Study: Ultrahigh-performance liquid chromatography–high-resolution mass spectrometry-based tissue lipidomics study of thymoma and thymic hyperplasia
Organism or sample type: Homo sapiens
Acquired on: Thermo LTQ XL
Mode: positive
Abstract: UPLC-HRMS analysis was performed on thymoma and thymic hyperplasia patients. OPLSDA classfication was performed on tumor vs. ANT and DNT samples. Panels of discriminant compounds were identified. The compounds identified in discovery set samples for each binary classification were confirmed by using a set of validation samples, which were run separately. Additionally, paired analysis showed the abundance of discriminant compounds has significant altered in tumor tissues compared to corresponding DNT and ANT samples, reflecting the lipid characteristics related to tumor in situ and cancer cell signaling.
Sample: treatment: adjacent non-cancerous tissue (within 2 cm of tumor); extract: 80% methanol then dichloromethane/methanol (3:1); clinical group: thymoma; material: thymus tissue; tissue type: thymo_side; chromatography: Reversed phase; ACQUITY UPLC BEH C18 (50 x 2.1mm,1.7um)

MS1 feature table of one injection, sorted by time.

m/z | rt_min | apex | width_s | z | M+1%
183.770 | 8.83 | 4.1e3 | 12 | - | -
734.872 | 8.83 | 3.6e3 | 9 | 2 | 89
734.846 | 8.83 | 3.3e3 | 8 | - | -
734.602 | 8.85 | 7.2e4 | 14 | 1 | 46
734.534 | 8.85 | 5.8e4 | 10 | 1 | 55
735.594 | 8.85 | 3.9e4 | 15 | 1 | 23
734.612 | 8.85 | 3.4e4 | 12 | 1 | 45
735.537 | 8.85 | 2.6e4 | 13 | 1 | 30
734.473 | 8.85 | 1.3e4 | 13 | 1 | 41
640.621 | 8.85 | 1.0e4 | 10 | 1 | 41
918.520 | 8.85 | 5.8e3 | 14 | - | -
626.616 | 8.85 | 5.7e3 | 12 | 1 | 37
745.554 | 8.85 | 5.4e3 | 9 | 2 | 53
734.830 | 8.85 | 4.9e3 | 9 | 2 | 61
735.738 | 8.85 | 4.8e3 | 7 | - | -
734.854 | 8.85 | 4.4e3 | 14 | 2 | 69
734.299 | 8.85 | 4.2e3 | 14 | 2 | 115
730.536 | 8.85 | 3.9e3 | 21 | - | -
732.574 | 8.85 | 2.9e3 | 7 | - | -
734.512 | 8.86 | 2.2e4 | 15 | 1 | 60
734.658 | 8.86 | 1.7e4 | 12 | 1 | 22
735.513 | 8.86 | 9.7e3 | 15 | - | -
735.490 | 8.86 | 6.0e3 | 14 | - | -
890.526 | 8.86 | 5.5e3 | 14 | - | -
798.596 | 8.86 | 4.7e3 | 12 | 1 | 68
735.024 | 8.86 | 3.3e3 | 8 | - | -
770.554 | 8.86 | 3.1e3 | 17 | - | -
734.495 | 8.88 | 1.5e4 | 7 | - | -
273.493 | 8.88 | 6.8e3 | 14 | - | -
734.392 | 8.88 | 6.5e3 | 15 | 3 | 151
814.555 | 8.88 | 5.0e3 | 29 | - | -
734.368 | 8.88 | 4.6e3 | 11 | - | -
913.603 | 8.88 | 4.0e3 | 12 | - | -
916.542 | 8.88 | 3.5e3 | 12 | - | -
734.897 | 8.88 | 3.3e3 | 17 | 2 | 115
734.904 | 8.88 | 2.9e3 | 15 | 2 | 131
760.503 | 8.89 | 6.9e3 | 21 | - | -
772.521 | 8.89 | 4.8e3 | 12 | - | -
783.567 | 8.91 | 9.5e3 | 16 | - | -
769.553 | 8.91 | 9.3e3 | 17 | - | -
198.732 | 8.91 | 4.7e3 | 8 | - | -
734.279 | 8.91 | 3.7e3 | 13 | - | -
186.854 | 8.91 | 3.6e3 | 11 | - | -
919.524 | 8.91 | 3.3e3 | 15 | - | -
760.552 | 8.93 | 3.1e4 | 16 | 1 | 52
760.543 | 8.93 | 2.0e4 | 16 | 1 | 44
735.529 | 8.93 | 1.1e4 | 6 | - | -
760.705 | 8.93 | 5.9e3 | 13 | - | -
734.356 | 8.93 | 3.7e3 | 16 | - | -
734.286 | 8.93 | 3.1e3 | 19 | - | -
760.619 | 8.94 | 3.2e4 | 16 | 1 | 26
761.620 | 8.94 | 1.5e4 | 20 | 1 | 25
734.637 | 8.94 | 1.4e4 | 6 | - | -
764.593 | 8.94 | 8.9e3 | 15 | - | -
734.474 | 8.94 | 7.9e3 | 5 | - | -
198.729 | 8.94 | 7.0e3 | 14 | - | -
760.438 | 8.94 | 5.3e3 | 8 | - | -
760.692 | 8.96 | 7.9e3 | 10 | 1 | 47
760.678 | 8.96 | 6.2e3 | 8 | - | -
734.649 | 8.96 | 5.6e3 | 9 | - | -
760.462 | 8.96 | 5.1e3 | 8 | - | -
429.200 | 8.96 | 4.6e3 | 7 | - | -
761.502 | 8.96 | 4.2e3 | 7 | - | -
890.652 | 8.96 | 4.0e3 | 12 | - | -
737.597 | 8.96 | 3.7e3 | 12 | - | -
768.549 | 8.98 | 1.7e4 | 16 | - | -
876.550 | 8.98 | 1.1e4 | 18 | 1 | 50
190.399 | 8.98 | 4.1e3 | 15 | - | -
965.695 | 8.98 | 3.6e3 | 5 | - | -
618.047 | 8.98 | 3.3e3 | 5 | - | -
851.623 | 8.98 | 3.0e3 | 6 | - | -
283.741 | 8.99 | 9.7e3 | 28 | - | -
190.148 | 8.99 | 8.7e3 | 18 | - | -
198.726 | 8.99 | 7.1e3 | 21 | - | -
609.590 | 8.99 | 6.7e3 | 14 | 1 | 62
794.902 | 8.99 | 4.7e3 | 13 | - | -
944.537 | 8.99 | 3.3e3 | 17 | 1 | 70
814.609 | 8.99 | 3.3e3 | 15 | - | -
564.533 | 9.01 | 2.5e4 | 12 | 1 | 31
782.563 | 9.01 | 1.7e4 | 17 | - | -
196.844 | 9.01 | 1.1e4 | 5 | - | -
810.524 | 9.01 | 5.9e3 | 15 | - | -
891.655 | 9.01 | 3.1e3 | 10 | - | -
815.559 | 9.01 | 2.9e3 | 24 | - | -
760.282 | 9.01 | 2.9e3 | 7 | - | -
760.562 | 9.03 | 4.9e4 | 10 | - | -
760.609 | 9.03 | 4.2e4 | 11 | 1 | 52
760.639 | 9.03 | 1.3e4 | 12 | 1 | 59
811.579 | 9.03 | 1.1e4 | 9 | - | -
794.568 | 9.03 | 9.4e3 | 20 | 1 | 62
832.578 | 9.03 | 4.9e3 | 13 | 1 | 82
848.554 | 9.03 | 4.3e3 | 19 | 1 | 45
761.672 | 9.03 | 2.9e3 | 12 | - | -
760.633 | 9.04 | 1.3e4 | 14 | 1 | 49
760.494 | 9.04 | 7.0e3 | 14 | 1 | 57
202.652 | 9.04 | 3.7e3 | 13 | - | -
761.556 | 9.06 | 9.8e3 | 11 | 1 | 35
734.510 | 9.06 | 6.4e3 | 9 | - | -
706.572 | 9.06 | 5.1e3 | 13 | - | -
760.453 | 9.06 | 5.0e3 | 7 | - | -
926.564 | 9.06 | 4.4e3 | 13 | - | -
429.210 | 9.06 | 4.1e3 | 8 | - | -
794.888 | 9.06 | 4.0e3 | 12 | - | -
241.431 | 9.06 | 2.9e3 | 6 | - | -
757.620 | 9.08 | 2.2e4 | 16 | 1 | 41
198.723 | 9.08 | 5.8e3 | 9 | - | -
760.683 | 9.08 | 5.7e3 | 17 | - | -
198.720 | 9.08 | 3.7e3 | 19 | - | -
810.494 | 9.08 | 3.4e3 | 7 | - | -
734.544 | 9.09 | 1.1e4 | 5 | - | -
639.493 | 9.09 | 1.0e4 | 14 | 1 | 42
783.633 | 9.09 | 6.6e3 | 17 | 1 | 49
760.509 | 9.09 | 4.4e3 | 9 | - | -
810.550 | 9.11 | 4.3e3 | 10 | - | -
655.468 | 9.13 | 7.3e3 | 13 | - | -
634.514 | 9.13 | 3.6e3 | 17 | - | -
810.689 | 9.13 | 3.2e3 | 12 | - | -
210.196 | 9.14 | 3.6e3 | 42 | - | -
610.528 | 9.14 | 3.1e3 | 18 | - | -
690.600 | 9.14 | 3.0e3 | 17 | - | -
662.551 | 9.16 | 4.1e3 | 10 | - | -
600.517 | 9.16 | 3.8e3 | 46 | - | -
429.220 | 9.16 | 3.5e3 | 19 | - | -
796.619 | 9.18 | 5.1e3 | 20 | - | -
808.579 | 9.18 | 3.0e3 | 12 | - | -
582.580 | 9.20 | 2.5e4 | 8 | 1 | 33
550.553 | 9.20 | 9.5e3 | 14 | 1 | 46
620.595 | 9.20 | 5.1e3 | 14 | - | -
794.903 | 9.20 | 3.4e3 | 8 | - | -
166.086 | 9.20 | 3.0e3 | 41 | - | -
746.567 | 9.21 | 3.2e3 | 15 | 1 | 59
636.554 | 9.23 | 4.0e4 | 12 | 1 | 35
110.059 | 9.23 | 1.2e4 | 34 | - | -
710.515 | 9.23 | 6.6e3 | 41 | - | -
566.548 | 9.25 | 2.7e4 | 13 | 1 | 29
734.544 | 9.25 | 3.3e3 | 7 | - | -
228.195 | 9.27 | 3.1e3 | 19 | - | -
132.101 | 9.34 | 6.3e4 | 10 | - | -
196.838 | 9.40 | 5.8e3 | 7 | - | -
787.578 | 9.40 | 5.8e3 | 7 | - | -
787.547 | 9.40 | 4.4e3 | 12 | - | -
198.717 | 9.40 | 2.9e3 | 16 | - | -
610.621 | 9.43 | 6.3e3 | 14 | - | -
786.496 | 9.45 | 6.1e3 | 17 | - | -
786.455 | 9.45 | 3.9e3 | 14 | 1 | 64
970.552 | 9.45 | 3.6e3 | 16 | 1 | 46
144.138 | 9.45 | 3.0e3 | 26 | - | -
794.902 | 9.45 | 3.0e3 | 7 | - | -
111.091 | 9.47 | 4.1e4 | 8 | - | -
692.520 | 9.47 | 1.4e4 | 16 | 1 | 36
786.541 | 9.47 | 8.4e3 | 20 | - | -
786.513 | 9.47 | 4.8e3 | 9 | - | -
786.422 | 9.47 | 3.7e3 | 11 | - | -
808.579 | 9.49 | 1.5e4 | 31 | 1 | 44
902.565 | 9.49 | 1.1e4 | 15 | 1 | 37
196.652 | 9.49 | 6.5e3 | 19 | - | -
788.582 | 9.49 | 5.2e3 | 13 | - | -
1036.543 | 9.49 | 3.5e3 | 16 | 1 | 57
786.839 | 9.49 | 3.3e3 | 11 | - | -
786.356 | 9.49 | 3.1e3 | 18 | 3 | 191
592.563 | 9.51 | 7.6e3 | 15 | 1 | 34
786.347 | 9.51 | 3.0e3 | 14 | 3 | 185
158.117 | 9.54 | 3.7e3 | 26 | - | -
874.571 | 9.54 | 3.2e3 | 16 | - | -
786.849 | 9.54 | 2.9e3 | 10 | - | -
786.520 | 9.56 | 7.9e3 | 16 | 1 | 45
786.689 | 9.56 | 6.3e3 | 15 | 1 | 47
786.735 | 9.56 | 4.3e3 | 14 | 1 | 40
167.154 | 9.56 | 4.2e3 | 7 | - | -
429.233 | 9.56 | 2.9e3 | 6 | - | -
790.608 | 9.58 | 5.4e3 | 21 | - | -
786.645 | 9.61 | 1.9e4 | 10 | 1 | 50
132.101 | 9.63 | 6.9e4 | 24 | - | -
748.583 | 9.63 | 4.1e4 | 16 | 1 | 36
550.626 | 9.63 | 8.2e3 | 33 | 1 | 38
809.648 | 9.63 | 5.0e3 | 17 | 1 | 57
768.494 | 9.63 | 4.6e3 | 14 | - | -
429.227 | 9.63 | 3.5e3 | 6 | - | -
794.890 | 9.63 | 3.4e3 | 43 | - | -
768.610 | 9.63 | 3.4e3 | 12 | 1 | 55
780.633 | 9.63 | 3.1e3 | 5 | - | -
198.725 | 9.65 | 4.7e3 | 10 | - | -
627.498 | 9.65 | 3.2e3 | 13 | - | -
884.519 | 9.66 | 7.5e3 | 13 | 1 | 53
856.524 | 9.66 | 4.4e3 | 12 | 1 | 57
686.570 | 9.68 | 3.7e4 | 11 | 1 | 41
688.585 | 9.68 | 3.6e4 | 12 | 1 | 37
660.554 | 9.68 | 1.9e4 | 13 | 1 | 39
658.538 | 9.68 | 1.8e4 | 13 | 1 | 42
728.601 | 9.68 | 1.2e4 | 12 | 1 | 46
773.658 | 9.68 | 3.0e3 | 11 | 1 | 70
540.533 | 9.70 | 2.9e4 | 12 | 1 | 28
790.531 | 9.70 | 1.0e4 | 15 | 1 | 55
585.590 | 9.70 | 7.8e3 | 13 | 1 | 50
644.595 | 9.70 | 6.8e3 | 11 | 1 | 46
196.837 | 9.70 | 6.8e3 | 8 | - | -
972.493 | 9.70 | 5.6e3 | 18 | 1 | 48
769.517 | 9.70 | 4.5e3 | 11 | - | -
750.599 | 9.72 | 1.3e4 | 13 | 1 | 40
768.627 | 9.72 | 4.3e3 | 7 | - | -
768.473 | 9.72 | 3.3e3 | 9 | - | -
609.609 | 9.74 | 6.0e3 | 13 | - | -
768.620 | 9.74 | 3.8e3 | 16 | - | -
429.235 | 9.74 | 3.1e3 | 27 | - | -
563.548 | 9.75 | 1.1e4 | 13 | 1 | 32
624.553 | 9.75 | 6.5e3 | 14 | 1 | 43
682.360 | 9.75 | 4.9e3 | 20 | 1 | 28
712.585 | 9.77 | 1.8e4 | 14 | 1 | 36
684.554 | 9.77 | 7.8e3 | 16 | 1 | 54
786.634 | 9.77 | 6.5e3 | 7 | - | -
198.728 | 9.77 | 4.0e3 | 12 | - | -
608.606 | 9.79 | 1.9e4 | 13 | - | -
785.585 | 9.79 | 4.6e3 | 14 | - | -
797.620 | 9.79 | 4.4e3 | 4 | - | -
596.522 | 9.79 | 4.0e3 | 11 | 1 | 39
218.211 | 9.79 | 3.2e3 | 33 | - | -
356.351 | 9.79 | 3.0e3 | 66 | - | -
128.070 | 9.83 | 3.0e3 | 43 | - | -
113.107 | 9.84 | 7.3e4 | 10 | - | -
784.582 | 9.84 | 8.6e3 | 18 | - | -
796.617 | 9.84 | 6.5e3 | 15 | - | -
302.305 | 9.86 | 1.1e4 | 316 | - | -
150.112 | 9.86 | 6.6e3 | 66 | - | -
776.613 | 9.88 | 8.8e3 | 16 | 1 | 43
145.169 | 9.90 | 6.9e4 | 50 | - | -
111.091 | 9.90 | 5.1e4 | 44 | - | -
196.839 | 9.92 | 5.9e3 | 16 | - | -
198.726 | 9.92 | 4.3e3 | 21 | - | -
274.274 | 9.94 | 3.0e4 | 320 | - | -
650.569 | 9.96 | 4.9e3 | 17 | - | -
622.538 | 9.96 | 3.4e3 | 11 | 1 | 34
194.117 | 9.98 | 4.1e3 | 21 | - | -
115.122 | 10.01 | 5.6e4 | 28 | 1 | 5
123.055 | 10.01 | 3.7e4 | 99 | - | -
523.598 | 10.01 | 2.4e4 | 15 | 1 | 14
185.164 | 10.01 | 7.8e3 | 16 | - | -
662.653 | 10.05 | 1.5e4 | 11 | - | -
606.590 | 10.05 | 7.4e3 | 13 | 1 | 35
718.571 | 10.05 | 5.9e3 | 21 | 1 | 45
836.612 | 10.09 | 1.2e4 | 17 | 1 | 43
770.567 | 10.09 | 1.1e4 | 13 | - | -
690.684 | 10.09 | 3.3e3 | 13 | - | -
663.656 | 10.11 | 6.9e3 | 12 | 1 | 22
749.585 | 10.14 | 3.2e4 | 17 | - | -
552.532 | 10.14 | 5.6e3 | 12 | 1 | 37
744.526 | 10.14 | 5.1e3 | 14 | 1 | 41
715.229 | 10.14 | 4.5e3 | 14 | - | -
684.228 | 10.14 | 4.4e3 | 10 | - | -
684.182 | 10.14 | 4.3e3 | 11 | 1 | 52
744.586 | 10.14 | 3.5e3 | 21 | - | -
685.221 | 10.14 | 3.3e3 | 11 | - | -
812.648 | 10.14 | 3.3e3 | 17 | 1 | 48
838.628 | 10.16 | 7.4e3 | 26 | 1 | 56
771.570 | 10.18 | 5.3e3 | 17 | 1 | 27
603.498 | 10.18 | 3.3e3 | 5 | - | -
712.232 | 10.20 | 3.5e4 | 12 | 1 | 49
766.532 | 10.20 | 6.5e3 | 16 | - | -
196.841 | 10.20 | 5.8e3 | 18 | - | -
531.348 | 10.20 | 5.7e3 | 64 | - | -
750.587 | 10.20 | 5.6e3 | 19 | - | -
689.195 | 10.20 | 4.3e3 | 18 | - | -
860.519 | 10.22 | 4.0e3 | 20 | 1 | 43
948.492 | 10.22 | 3.3e3 | 17 | - | -
745.618 | 10.23 | 2.7e4 | 17 | 1 | 40
603.513 | 10.23 | 2.9e3 | 27 | - | -
776.602 | 10.27 | 3.8e3 | 15 | - | -
666.637 | 10.33 | 4.2e3 | 14 | - | -
125.985 | 10.33 | 3.1e3 | 41 | - | -
774.598 | 10.35 | 4.4e4 | 17 | 1 | 38
111.091 | 10.37 | 5.1e4 | 10 | - | -
374.361 | 10.37 | 4.9e3 | 112 | - | -
123.055 | 10.38 | 3.7e4 | 20 | - | -
790.556 | 10.38 | 2.0e4 | 41 | 1 | 52
550.626 | 10.38 | 6.1e3 | 44 | - | -
824.612 | 10.38 | 3.2e3 | 14 | 1 | 43
119.089 | 10.40 | 3.8e3 | 38 | - | -
157.133 | 10.42 | 1.1e4 | 76 | - | -
184.180 | 10.44 | 1.4e4 | 130 | - | -
796.603 | 10.44 | 5.5e3 | 12 | 1 | 54
159.149 | 10.46 | 4.4e3 | 97 | - | -
802.628 | 10.48 | 4.5e3 | 18 | 1 | 54
111.091 | 10.50 | 5.0e4 | 6 | - | -
586.538 | 10.52 | 7.4e3 | 14 | 1 | 28
156.149 | 10.54 | 5.1e3 | 19 | - | -
720.612 | 10.54 | 3.7e3 | 16 | - | -
778.570 | 10.54 | 3.4e3 | 22 | 1 | 50
720.563 | 10.54 | 2.9e3 | 15 | - | -
662.569 | 10.57 | 2.1e4 | 14 | 1 | 43
144.982 | 10.57 | 3.3e3 | 8 | - | -
754.571 | 10.61 | 9.3e3 | 14 | 1 | 40
596.638 | 10.63 | 9.4e3 | 10 | 1 | 23
596.547 | 10.63 | 9.2e3 | 13 | 1 | 44
634.538 | 10.65 | 1.3e4 | 14 | 1 | 44
149.151 | 10.65 | 4.0e3 | 16 | - | -
822.632 | 10.65 | 3.1e3 | 22 | - | -
132.137 | 10.65 | 3.1e3 | 100 | - | -
796.618 | 10.66 | 2.8e4 | 16 | 1 | 39
734.567 | 10.66 | 2.1e4 | 20 | 1 | 36
196.842 | 10.66 | 7.0e3 | 35 | - | -
480.306 | 10.66 | 5.0e3 | 20 | - | -
143.081 | 10.66 | 3.6e3 | 7 | - | -
174.127 | 10.66 | 3.5e3 | 17 | - | -
794.886 | 10.66 | 2.9e3 | 35 | - | -
810.597 | 10.70 | 7.8e3 | 18 | 1 | 49
688.585 | 10.72 | 4.7e4 | 16 | 1 | 38
660.554 | 10.72 | 4.1e4 | 15 | 1 | 33
612.553 | 10.72 | 3.8e4 | 19 | 1 | 32
584.523 | 10.72 | 1.6e4 | 16 | 1 | 36
502.290 | 10.72 | 1.1e4 | 15 | - | -
596.645 | 10.72 | 7.9e3 | 16 | 1 | 47
596.554 | 10.72 | 7.1e3 | 19 | 1 | 37
198.724 | 10.72 | 4.8e3 | 29 | - | -
597.557 | 10.72 | 3.0e3 | 15 | - | -
596.620 | 10.74 | 1.8e4 | 17 | 1 | 43
599.604 | 10.74 | 1.7e4 | 16 | - | -
596.569 | 10.74 | 1.3e4 | 12 | - | -
596.630 | 10.74 | 7.6e3 | 13 | 1 | 35
596.513 | 10.74 | 3.3e3 | 16 | - | -
798.624 | 10.74 | 3.1e3 | 20 | - | -
196.840 | 10.76 | 6.2e3 | 10 | - | -
356.939 | 10.77 | 3.5e3 | 42 | - | -
794.566 | 10.79 | 2.0e4 | 15 | 1 | 50
714.600 | 10.79 | 1.9e4 | 17 | 1 | 41
686.569 | 10.79 | 1.3e4 | 15 | 1 | 41
198.722 | 10.79 | 4.8e3 | 9 | - | -
168.122 | 10.81 | 8.0e3 | 251 | - | -
524.538 | 10.81 | 4.6e3 | 12 | - | -
158.117 | 10.81 | 2.9e3 | 46 | - | -
636.637 | 10.83 | 7.0e3 | 14 | 1 | 35
906.255 | 10.83 | 3.7e3 | 49 | - | -
688.604 | 10.85 | 9.6e3 | 16 | - | -
132.101 | 10.86 | 6.7e4 | 70 | - | -
151.096 | 10.86 | 6.6e3 | 21 | - | -
597.585 | 10.86 | 5.1e3 | 6 | - | -
800.612 | 10.88 | 6.2e3 | 20 | 1 | 55
628.548 | 10.88 | 3.6e3 | 60 | - | -
460.267 | 10.90 | 9.9e3 | 310 | - | -
689.606 | 10.90 | 4.4e3 | 19 | - | -
551.548 | 10.90 | 4.1e3 | 7 | - | -
752.556 | 10.96 | 1.3e4 | 15 | 1 | 45
196.845 | 10.98 | 5.0e3 | 9 | - | -
123.091 | 10.98 | 4.6e3 | 31 | - | -
112.075 | 10.98 | 4.4e3 | 69 | - | -
111.091 | 11.00 | 5.4e4 | 31 | - | -
838.629 | 11.01 | 3.8e4 | 17 | 1 | 45
595.611 | 11.01 | 1.8e4 | 15 | - | -
624.617 | 11.01 | 9.5e3 | 18 | 1 | 21
702.540 | 11.01 | 5.4e3 | 19 | 1 | 48
116.081 | 11.01 | 3.1e3 | 27 | - | -
550.554 | 11.03 | 5.7e4 | 14 | 1 | 25
964.778 | 11.03 | 3.5e3 | 24 | - | -
145.169 | 11.05 | 7.3e4 | 19 | - | -
115.122 | 11.05 | 5.8e4 | 40 | - | -
990.793 | 11.05 | 3.1e3 | 29 | 1 | 77
116.143 | 11.07 | 4.2e4 | 93 | - | -
182.165 | 11.07 | 8.3e3 | 48 | - | -
196.843 | 11.07 | 5.0e3 | 8 | - | -
732.550 | 11.07 | 4.2e3 | 21 | - | -
325.219 | 11.07 | 4.1e3 | 101 | - | -
198.727 | 11.07 | 3.2e3 | 25 | - | -
111.091 | 11.09 | 5.2e4 | 5 | - | -
733.554 | 11.09 | 3.3e3 | 7 | - | -
115.122 | 11.11 | 5.8e4 | 7 | - | -
798.634 | 11.13 | 2.9e3 | 16 | - | -
640.576 | 11.22 | 3.2e4 | 15 | 1 | 11
196.848 | 11.22 | 4.9e3 | 9 | - | -
478.290 | 11.24 | 9.0e3 | 17 | - | -
663.475 | 11.24 | 4.9e3 | 17 | - | -
115.122 | 11.26 | 5.5e4 | 9 | - | -
760.584 | 11.28 | 7.0e4 | 14 | 1 | 29
772.619 | 11.28 | 3.4e4 | 18 | 1 | 34
615.493 | 11.28 | 1.5e4 | 15 | 1 | 32
738.601 | 11.28 | 3.2e3 | 15 | - | -
631.467 | 11.30 | 5.6e3 | 18 | 1 | 44
113.107 | 11.32 | 7.2e4 | 20 | - | -
145.169 | 11.32 | 6.9e4 | 8 | - | -
688.606 | 11.36 | 3.9e4 | 22 | - | -
660.575 | 11.38 | 1.5e4 | 22 | - | -
704.556 | 11.38 | 5.5e3 | 21 | - | -
664.558 | 11.38 | 3.8e3 | 9 | 1 | 45
689.490 | 11.41 | 5.3e3 | 17 | - | -
692.616 | 11.41 | 4.2e3 | 16 | 1 | 53
689.609 | 11.43 | 1.3e4 | 26 | 1 | 23
661.578 | 11.43 | 6.3e3 | 18 | - | -
705.560 | 11.43 | 3.4e3 | 13 | - | -
641.509 | 11.45 | 1.9e4 | 16 | 1 | 36
657.482 | 11.45 | 8.3e3 | 17 | 1 | 46
636.577 | 11.47 | 6.6e3 | 20 | 1 | 26
601.509 | 11.47 | 3.4e3 | 19 | - | -
690.493 | 11.47 | 3.1e3 | 12 | - | -
196.844 | 11.49 | 6.0e3 | 6 | - | -
780.586 | 11.49 | 5.9e3 | 18 | 1 | 54
664.612 | 11.49 | 5.1e3 | 20 | 1 | 31
636.526 | 11.49 | 3.9e3 | 10 | - | -
823.468 | 11.49 | 3.1e3 | 15 | - | -
198.722 | 11.51 | 3.1e3 | 16 | - | -
754.571 | 11.53 | 7.8e3 | 17 | 1 | 41
246.242 | 11.53 | 3.1e3 | 108 | - | -
218.211 | 11.56 | 3.7e3 | 22 | - | -
145.169 | 11.58 | 7.4e4 | 42 | - | -
